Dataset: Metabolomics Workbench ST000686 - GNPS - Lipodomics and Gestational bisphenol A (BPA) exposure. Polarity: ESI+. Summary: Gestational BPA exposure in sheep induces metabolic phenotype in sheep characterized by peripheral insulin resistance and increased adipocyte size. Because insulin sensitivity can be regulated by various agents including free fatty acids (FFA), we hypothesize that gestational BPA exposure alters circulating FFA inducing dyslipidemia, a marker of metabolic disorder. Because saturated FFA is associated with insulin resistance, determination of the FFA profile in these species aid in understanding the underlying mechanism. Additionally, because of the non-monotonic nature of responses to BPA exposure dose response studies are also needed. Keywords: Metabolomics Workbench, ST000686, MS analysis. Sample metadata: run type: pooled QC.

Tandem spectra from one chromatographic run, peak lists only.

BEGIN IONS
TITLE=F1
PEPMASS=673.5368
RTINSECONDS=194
315.2243 19
328.2149 13
329.2423 999
367.2827 150
389.2635 56
613.4111 20
613.5042 69
613.5337 11
631.5153 46
673.5366 500
END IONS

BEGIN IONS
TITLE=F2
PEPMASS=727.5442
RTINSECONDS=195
309.2108 109
323.2259 31
327.2208 41
341.2366 11
383.2471 49
443.2074 12
443.2684 152
607.4937 19
667.5181 999
685.5251 13
727.5408 75
END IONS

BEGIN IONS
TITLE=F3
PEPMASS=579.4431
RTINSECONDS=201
83.0865 6
123.1175 8
171.1006 6
253.2515 11
301.1409 286
302.2192 12
395.3489 7
405.3691 15
419.3514 23
427.3504 7
519.2880 9
519.3301 15
525.4672 15
543.4759 13
561.4062 8
561.4868 132
577.6985 8
579.4402 999
END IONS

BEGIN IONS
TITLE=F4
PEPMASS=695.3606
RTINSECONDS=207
59.0627 170
580.5377 28
581.2816 7
635.4549 11
637.2960 7
637.3425 40
677.4424 13
693.1962 9
695.3626 999
END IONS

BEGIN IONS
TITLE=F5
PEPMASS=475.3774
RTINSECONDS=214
59.0674 22
209.1173 21
251.0461 126
295.1967 8
307.0941 8
307.1096 38
307.1240 17
335.1759 71
363.1739 101
415.2706 20
415.3526 10
419.2288 39
419.2533 10
475.3783 999
END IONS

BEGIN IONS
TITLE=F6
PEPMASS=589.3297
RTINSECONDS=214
59.0622 180
121.1032 10
527.4290 7
571.3962 15
572.3749 15
589.3282 999
END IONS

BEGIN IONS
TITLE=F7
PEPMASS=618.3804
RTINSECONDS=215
88.0724 10
88.1117 314
119.0887 7
184.0753 6
321.2368 9
337.2397 6
338.2382 19
339.2538 12
400.1500 10
441.3254 25
506.1916 55
506.2123 15
531.2780 28
533.3542 12
562.2501 8
600.4525 17
616.4932 17
618.3815 999
END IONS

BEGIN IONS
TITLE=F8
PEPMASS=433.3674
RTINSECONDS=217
119.0851 13
209.1173 37
244.9988 12
283.2586 25
312.8376 14
321.0314 27
323.2346 14
373.3448 11
377.0924 26
415.3231 12
415.3664 35
416.2569 14
433.3669 999
END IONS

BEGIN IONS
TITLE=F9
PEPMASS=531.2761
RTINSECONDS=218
111.0430 8
119.0849 497
133.0645 130
133.1001 15
235.1454 28
243.1027 31
253.1558 11
261.1101 10
307.1150 53
369.2750 11
377.0896 12
397.2020 60
411.1815 43
471.3113 10
495.4219 11
513.4313 27
513.4766 13
531.2765 999
END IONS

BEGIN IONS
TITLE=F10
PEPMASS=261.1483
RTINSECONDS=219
98.9753 999
99.9794 239
140.0011 372
141.0029 121
141.0373 95
159.0315 318
160.0124 101
160.0363 163
160.0463 101
177.0367 106
200.0573 75
END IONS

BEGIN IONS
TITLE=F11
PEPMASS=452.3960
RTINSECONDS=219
59.0605 34
89.0597 84
124.1140 39
133.0849 203
149.0224 227
177.1102 47
239.1466 998
314.8569 47
351.2580 185
369.2645 85
392.3606 35
399.3581 35
417.3357 36
417.3766 229
434.3654 62
435.3424 92
435.3758 657
452.3943 999
END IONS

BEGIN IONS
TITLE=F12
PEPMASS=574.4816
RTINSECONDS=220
149.0225 42
175.1517 40
205.0835 51
277.2177 236
279.1641 45
279.2299 170
295.2241 47
296.2249 86
373.3069 83
411.3116 81
445.3346 54
455.3556 61
473.3694 109
515.3101 120
539.4229 50
539.4460 216
556.4427 51
557.4564 999
END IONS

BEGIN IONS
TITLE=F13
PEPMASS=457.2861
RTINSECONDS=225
155.0318 15
173.0419 31
285.1667 35
289.0966 43
303.2299 21
305.2547 16
323.2263 575
337.2463 88
341.2350 168
345.1636 145
379.2574 24
391.3606 24
397.2640 156
397.2923 225
401.2256 329
415.3015 34
416.2706 9
457.2844 999
END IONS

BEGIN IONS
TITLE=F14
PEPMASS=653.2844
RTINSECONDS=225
219.1780 6
273.0352 14
329.0959 43
352.9997 8
385.1627 8
409.0636 21
413.2709 40
485.0948 21
524.1989 7
541.1564 114
580.2649 13
593.4017 12
597.2230 295
597.2999 23
636.3320 47
653.2828 999
END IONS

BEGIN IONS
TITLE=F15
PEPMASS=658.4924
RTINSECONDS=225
88.1131 7
133.0659 26
133.0883 11
177.0901 312
178.8101 6
459.2625 51
538.8137 17
598.4370 28
658.4926 999
END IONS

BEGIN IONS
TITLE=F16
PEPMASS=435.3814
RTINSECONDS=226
109.0996 7
121.1026 21
183.0381 6
183.0496 6
189.1604 18
247.1493 13
321.1380 15
403.3171 52
417.3553 26
417.3755 26
435.3812 999
END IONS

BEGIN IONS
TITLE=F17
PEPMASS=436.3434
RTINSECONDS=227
71.0862 15
113.1306 24
121.1008 17
149.0231 459
167.0322 61
184.0736 18
251.0485 15
261.1476 15
279.1613 119
296.8331 22
307.1111 22
376.3270 30
391.2851 511
394.3403 25
404.3296 25
418.3779 21
419.3802 43
436.3463 999
END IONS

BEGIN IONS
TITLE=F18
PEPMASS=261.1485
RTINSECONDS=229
54.9869 53
98.9747 999
99.9777 304
140.0008 263
140.9616 109
141.0044 288
141.0384 49
158.9953 135
159.0303 245
159.0459 87
159.9982 94
160.0353 288
200.0589 58
200.9705 83
201.0657 72
201.1008 58
219.1006 53
220.0986 91
END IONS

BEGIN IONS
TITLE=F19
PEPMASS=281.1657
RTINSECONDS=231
55.0535 19
98.9756 37
100.9702 26
121.0264 19
122.0339 19
123.0290 19
123.0425 19
127.0851 38
149.0220 575
150.0264 856
151.0276 999
151.1193 28
161.0321 32
205.0851 36
206.0860 65
207.0905 151
208.8909 24
245.2259 102
END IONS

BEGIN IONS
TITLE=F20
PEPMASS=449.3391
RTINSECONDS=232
59.0616 999
189.1665 26
305.2500 34
361.3097 18
417.3368 183
417.3613 20
431.3193 30
431.3479 50
431.3919 50
END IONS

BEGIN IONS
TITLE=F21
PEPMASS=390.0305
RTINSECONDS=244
128.9518 38
149.0230 999
184.0736 273
END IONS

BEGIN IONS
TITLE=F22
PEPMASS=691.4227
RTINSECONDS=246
184.0718 107
301.1402 371
411.9472 16
413.2659 999
437.3147 21
691.4176 347
END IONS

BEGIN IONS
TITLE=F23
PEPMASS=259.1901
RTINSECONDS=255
55.0546 93
58.0698 574
59.0527 290
71.0866 424
98.9744 848
101.0633 632
111.0433 132
129.0554 999
158.0127 869
158.9933 475
216.0896 185
END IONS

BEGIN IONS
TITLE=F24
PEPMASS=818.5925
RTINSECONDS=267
184.0720 153
635.4648 76
678.4728 7
718.5026 9
759.4593 109
782.5713 8
800.5819 126
818.5912 999
END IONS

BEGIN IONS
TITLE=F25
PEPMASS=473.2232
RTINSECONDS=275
57.0715 12
117.0092 24
147.0192 144
147.1155 51
159.0192 17
165.0295 57
210.9905 37
215.0815 12
225.0665 12
229.0011 52
305.0325 52
361.0960 117
361.1923 14
417.1597 999
473.2230 397
END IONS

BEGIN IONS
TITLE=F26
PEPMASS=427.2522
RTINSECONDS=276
164.9852 124
179.0004 173
180.9811 45
192.9849 16
194.9949 75
197.0112 17
210.9896 8
247.0625 98
261.0804 11
263.0565 36
265.0795 13
277.0744 11
279.0927 17
281.0656 9
329.1415 41
344.9863 12
409.3712 9
427.2526 999
END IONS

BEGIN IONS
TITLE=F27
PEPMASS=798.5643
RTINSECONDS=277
184.0731 285
615.4913 19
739.4849 28
780.5585 999
798.5667 651
END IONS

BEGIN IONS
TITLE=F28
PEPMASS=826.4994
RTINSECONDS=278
184.0720 249
185.0749 31
186.0782 15
390.1588 20
608.3301 13
637.4836 103
642.5030 10
761.4808 59
767.4996 22
797.5464 11
805.9664 11
806.5769 57
808.5808 978
809.5965 11
826.5019 999
END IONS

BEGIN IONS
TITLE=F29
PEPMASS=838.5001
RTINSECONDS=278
184.0724 87
219.1726 10
402.1648 17
602.3234 27
620.3290 28
620.3552 7
637.4474 7
655.4922 154
695.5142 13
761.4572 18
764.4267 38
764.4529 8
778.4628 8
779.4750 221
781.4279 10
820.5298 15
820.5609 12
838.5045 999
END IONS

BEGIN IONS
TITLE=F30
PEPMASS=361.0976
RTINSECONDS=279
57.0706 37
91.0532 42
117.0105 68
147.0184 33
159.0789 92
163.0751 44
187.1194 29
195.0534 29
205.0409 60
215.1416 26
223.0555 137
240.9871 150
279.1134 217
287.0303 47
301.0488 24
301.1422 61
305.0313 73
361.0954 999
END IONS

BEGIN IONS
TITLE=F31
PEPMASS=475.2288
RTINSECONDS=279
147.0194 94
148.0216 43
149.0239 38
306.0445 40
307.0372 36
307.1048 33
362.1014 70
362.1924 42
363.0995 45
363.1719 42
363.1965 44
377.0882 34
415.1614 41
417.1604 66
418.1622 249
419.1654 999
419.2675 57
475.2278 545
END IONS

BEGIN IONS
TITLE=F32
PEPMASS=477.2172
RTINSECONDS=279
147.1167 27
159.0794 49
205.0397 24
213.1624 59
215.1414 155
223.0510 207
241.0621 26
243.1737 49
271.2046 199
279.1131 324
305.0334 195
335.1768 510
343.0842 23
361.0962 386
379.1071 25
417.1587 999
435.1702 33
477.2148 43
END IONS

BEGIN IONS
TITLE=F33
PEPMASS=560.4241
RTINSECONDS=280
85.0626 5
88.1124 332
121.0980 6
185.0796 16
187.1122 12
215.1442 13
217.1600 8
361.1943 22
376.3286 6
383.3093 6
476.3788 19
504.2821 26
542.4653 27
560.4252 999
END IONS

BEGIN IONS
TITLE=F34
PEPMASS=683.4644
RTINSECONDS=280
272.2070 14
280.1164 17
335.1768 20
336.1816 20
337.1831 18
454.1276 29
455.1307 28
509.1844 32
510.1891 101
511.1906 159
565.2477 17
566.2514 75
567.2543 172
621.3109 28
622.3163 160
623.3184 999
643.2942 121
683.4612 19
END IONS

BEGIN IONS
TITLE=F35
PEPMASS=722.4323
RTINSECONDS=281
102.0911 9
102.1276 239
271.2042 8
279.1137 9
335.1762 10
433.1550 11
453.1212 10
509.1862 50
565.2483 36
621.3111 583
720.0938 8
722.4304 999
END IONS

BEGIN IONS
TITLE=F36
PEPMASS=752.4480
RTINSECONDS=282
86.0967 40
132.1014 39
132.1381 999
159.0795 15
184.0714 49
187.0754 12
227.1963 37
359.1883 22
377.0999 23
433.1542 29
457.0104 21
509.1892 51
621.3079 199
643.2914 38
644.2838 15
671.2375 15
692.2762 44
752.4424 994
END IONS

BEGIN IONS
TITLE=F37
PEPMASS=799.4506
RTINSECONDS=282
184.0731 309
185.0760 45
781.5587 999
799.4474 165
END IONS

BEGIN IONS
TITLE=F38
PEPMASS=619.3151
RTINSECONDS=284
141.0665 99
184.0736 113
211.0476 80
223.0516 303
279.1137 478
335.1757 321
337.1595 102
351.1769 104
397.0638 165
431.1324 172
453.1251 795
507.1748 62
509.1837 999
525.8951 550
565.2498 570
594.3188 270
601.3307 136
617.3104 138
END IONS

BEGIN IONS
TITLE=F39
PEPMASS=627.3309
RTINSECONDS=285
223.0519 37
224.0553 28
271.2051 21
272.2077 28
279.1154 30
280.1173 37
281.1206 21
336.1817 40
337.1850 24
453.1248 20
454.1293 31
455.1327 59
509.1835 40
510.1889 116
511.1909 324
565.2458 25
566.2505 160
567.2544 999
END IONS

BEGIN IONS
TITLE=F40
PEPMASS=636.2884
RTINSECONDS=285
184.0693 162
495.4013 24
509.1824 371
544.4819 50
565.2547 177
618.4418 158
619.2872 264
621.3063 999
END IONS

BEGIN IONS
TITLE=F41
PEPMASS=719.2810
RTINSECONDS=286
184.0729 81
325.0868 9
367.0967 9
451.1540 7
603.1929 10
621.3105 7
659.2581 24
677.2633 11
701.5651 10
719.2792 999
END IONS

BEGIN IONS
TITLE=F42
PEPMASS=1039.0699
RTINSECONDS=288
341.1789 66
359.1881 35
409.7524 22
418.7607 52
419.2600 18
478.3307 201
479.3329 20
600.7934 21
643.2955 19
728.9122 873
728.9991 16
729.4142 408
915.5012 22
961.4821 17
979.4982 95
980.4982 26
1035.7281 18
1039.0658 999
END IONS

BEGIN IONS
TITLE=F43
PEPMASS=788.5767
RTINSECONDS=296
184.0721 338
337.2699 15
352.1854 22
552.3503 9
570.3511 37
647.5057 53
664.5099 22
729.4985 10
770.5107 67
770.5717 870
786.0346 27
788.5757 999
END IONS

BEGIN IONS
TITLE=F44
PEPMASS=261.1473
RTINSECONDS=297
98.9747 999
99.9781 533
99.9862 182
140.0004 161
141.0059 378
159.0333 344
159.0538 57
160.0003 58
160.0363 571
200.9830 258
END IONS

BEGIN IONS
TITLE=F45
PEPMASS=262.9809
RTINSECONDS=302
67.0541 51
82.9958 371
101.0078 290
101.9498 32
104.9904 379
143.0172 37
143.0574 683
161.0645 159
162.0094 40
180.9721 253
203.0731 179
204.9377 180
220.9715 140
245.2257 49
262.9799 999
END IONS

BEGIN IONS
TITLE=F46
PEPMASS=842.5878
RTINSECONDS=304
184.0723 180
623.4945 10
659.4625 17
662.4458 16
677.6782 5
702.4802 18
747.4841 8
783.4681 9
783.5025 9
784.5914 6
786.2537 6
806.5773 18
824.5794 125
839.8619 14
842.5916 999
END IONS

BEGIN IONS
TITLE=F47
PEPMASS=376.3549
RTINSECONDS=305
214.9534 12
256.9642 344
274.9770 109
316.8987 7
317.0218 7
376.3541 999
END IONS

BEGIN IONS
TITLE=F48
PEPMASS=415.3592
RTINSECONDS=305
71.0897 21
95.0845 49
97.0988 20
119.0839 173
133.0638 23
149.0223 135
151.0745 435
159.0787 28
163.0718 19
163.1126 29
165.0924 58
177.0909 248
191.1046 128
205.1216 158
219.1352 37
302.1455 39
303.1464 84
415.3558 999
END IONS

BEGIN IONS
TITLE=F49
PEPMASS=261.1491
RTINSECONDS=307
54.9906 29
98.9748 999
99.9818 443
140.0007 594
141.0054 320
159.0392 150
159.9955 100
160.0351 420
END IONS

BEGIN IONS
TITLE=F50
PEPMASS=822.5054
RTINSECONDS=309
184.0721 54
219.1729 8
386.1697 23
604.3356 50
638.4873 10
639.4948 105
639.5446 7
762.4816 10
763.4863 169
763.5397 12
766.4418 23
804.5551 101
819.8956 13
822.5061 999
END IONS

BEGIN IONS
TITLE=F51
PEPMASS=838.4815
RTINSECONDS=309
184.0722 102
386.1631 11
604.3254 14
637.4782 26
638.4520 26
639.4628 14
639.4971 14
655.4912 187
697.5211 20
698.5408 41
719.4663 16
763.4968 24
778.4843 28
779.4827 369
782.4176 27
820.5881 269
822.4965 32
838.4814 999
END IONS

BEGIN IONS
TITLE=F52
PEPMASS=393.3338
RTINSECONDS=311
57.0722 15
57.0850 10
71.0865 11
72.0928 22
109.1049 11
114.1397 9
121.0269 24
149.0226 288
150.0258 263
151.0287 126
168.0392 13
169.0355 18
184.0719 39
185.0798 23
280.1616 36
281.1622 40
375.3645 33
393.3329 999
END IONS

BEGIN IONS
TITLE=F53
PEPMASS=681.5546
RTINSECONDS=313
86.0968 6
184.0726 10
185.0754 7
280.2590 6
453.1223 8
468.4730 21
474.4677 10
492.4784 21
498.4865 150
509.1857 12
565.2491 5
621.3124 55
622.3174 5
622.4789 306
681.5522 999
END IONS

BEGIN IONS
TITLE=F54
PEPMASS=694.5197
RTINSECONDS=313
252.2369 11
280.2632 25
346.0109 9
448.7815 21
449.2825 9
474.4670 97
475.4694 13
492.4774 88
493.4738 16
498.4806 22
579.5362 133
622.4710 14
654.4155 40
664.9776 65
665.4838 52
669.4528 9
692.2971 10
694.5180 999
END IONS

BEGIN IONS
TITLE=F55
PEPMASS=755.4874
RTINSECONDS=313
185.0788 10
262.0522 9
492.4876 9
514.4594 197
572.4955 46
579.5299 10
638.4512 325
696.4910 32
697.5270 763
753.6430 11
755.4844 999
END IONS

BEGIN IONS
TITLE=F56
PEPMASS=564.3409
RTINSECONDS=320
163.1104 9
203.1419 32
217.1580 20
219.1740 673
244.1323 9
260.1642 260
282.0406 15
303.1717 22
346.1770 469
546.4956 10
547.3382 8
564.3439 999
END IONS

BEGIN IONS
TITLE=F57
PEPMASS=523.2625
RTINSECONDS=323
95.0855 12
107.0490 95
129.0693 14
131.0475 41
131.0857 44
133.0632 14
141.0697 7
144.0565 34
159.0198 62
159.0800 451
184.0727 51
215.0830 62
253.1365 20
463.2998 18
505.3460 28
523.2622 999
END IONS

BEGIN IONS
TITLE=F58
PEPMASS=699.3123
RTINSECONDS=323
119.0852 132
146.9796 38
184.0716 193
494.4973 92
515.4616 196
516.4672 492
540.4751 64
601.5179 85
639.4594 223
640.4641 999
640.5047 52
654.4466 179
697.3018 27
END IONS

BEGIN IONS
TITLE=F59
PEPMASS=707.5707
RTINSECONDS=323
494.4922 25
500.4861 22
518.4949 13
524.5022 170
648.4948 277
677.9908 6
705.2974 8
707.5677 999
END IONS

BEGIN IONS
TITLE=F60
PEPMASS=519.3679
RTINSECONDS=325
88.1125 184
129.0540 290
133.0626 54
135.0822 198
262.2518 223
263.2536 149
264.2691 61
265.2730 68
280.2641 47
281.2698 86
385.2923 363
431.3508 78
432.3553 136
459.3754 120
460.2527 90
475.3719 61
501.4732 229
519.3682 999
END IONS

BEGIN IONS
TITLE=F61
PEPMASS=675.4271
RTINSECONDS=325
124.9995 10
184.0729 530
621.3458 8
657.5361 9
675.4231 999
END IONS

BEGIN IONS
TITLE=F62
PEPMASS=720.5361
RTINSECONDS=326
86.0983 7
184.0728 32
185.0755 9
280.2615 13
346.0144 15
461.7879 24
500.4848 93
518.4915 83
519.4944 21
621.3524 12
654.4214 9
680.4275 16
681.4349 5
690.9988 54
691.4955 32
695.4862 14
718.7111 18
720.5319 999
END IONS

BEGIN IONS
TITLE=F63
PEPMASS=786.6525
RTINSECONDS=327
71.0739 10
86.0976 93
184.0726 173
185.0756 47
186.0786 12
198.0896 48
219.1721 28
350.1703 65
540.4769 14
568.3357 43
601.5142 17
603.4868 14
715.5728 60
723.5364 63
724.5347 18
768.5848 314
769.5236 22
786.6461 999
END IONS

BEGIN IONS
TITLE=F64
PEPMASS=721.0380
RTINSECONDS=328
104.1084 15
184.0735 90
346.0228 12
461.7851 14
500.4818 50
501.4810 78
518.4957 109
519.5066 58
528.4732 97
680.4401 66
681.4351 25
691.4944 134
692.0098 21
721.0359 999
END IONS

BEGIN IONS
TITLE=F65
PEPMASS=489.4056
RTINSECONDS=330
59.0623 173
59.0911 11
317.1107 32
341.0199 20
431.3535 30
489.4048 999
END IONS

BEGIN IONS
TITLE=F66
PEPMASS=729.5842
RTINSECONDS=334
86.0961 6
124.9997 10
164.9545 6
184.0723 338
185.0755 85
186.0767 46
528.5023 6
546.4432 7
669.4446 19
670.4448 104
711.5663 8
727.2413 5
729.5815 999
END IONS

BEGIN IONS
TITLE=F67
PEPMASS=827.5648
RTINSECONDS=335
184.0728 276
185.0765 34
622.4935 16
643.4713 36
644.4731 196
767.4643 15
768.4669 176
808.5880 11
809.5902 999
END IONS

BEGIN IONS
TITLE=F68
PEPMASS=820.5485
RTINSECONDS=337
86.0946 6
184.0718 50
219.1717 11
489.2388 9
548.3124 6
637.4803 120
637.5291 13
711.5395 6
761.4713 144
790.5062 7
791.0071 5
802.5668 12
820.5480 999
END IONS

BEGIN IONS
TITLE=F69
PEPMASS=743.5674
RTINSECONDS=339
124.9995 5
146.9804 7
184.0720 75
185.0760 9
559.4874 5
560.5001 152
683.4877 11
684.4914 177
711.5439 20
743.5629 999
END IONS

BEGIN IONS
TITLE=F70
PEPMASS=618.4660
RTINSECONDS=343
88.1118 999
273.1855 26
335.2585 21
531.4059 177
559.4005 68
600.4897 19
600.5159 57
616.5197 29
618.4731 881
END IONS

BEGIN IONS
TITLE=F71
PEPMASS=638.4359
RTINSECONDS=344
88.1125 64
213.1636 12
223.0508 36
271.2049 45
279.1148 54
335.1787 39
397.0643 25
453.1238 66
509.1851 245
565.2473 197
621.3100 999
638.4343 240
END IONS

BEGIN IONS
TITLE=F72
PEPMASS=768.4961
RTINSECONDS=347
162.9544 19
184.0726 156
342.3070 5
579.5345 6
585.4286 16
585.5132 10
627.5289 30
709.4208 184
709.4941 10
750.5328 6
750.5621 6
768.4969 999
END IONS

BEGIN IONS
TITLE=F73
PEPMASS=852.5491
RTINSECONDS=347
146.9821 9
184.0726 52
647.5029 12
669.4867 154
669.5439 5
669.5990 6
793.4797 133
793.5341 7
834.6008 169
849.7814 6
849.9211 6
852.5536 999
END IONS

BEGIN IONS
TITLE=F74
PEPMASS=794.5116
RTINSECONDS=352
162.9549 27
184.0724 990
185.0755 149
186.0765 48
198.0917 37
734.5244 26
735.4383 238
792.0043 25
794.5155 999
END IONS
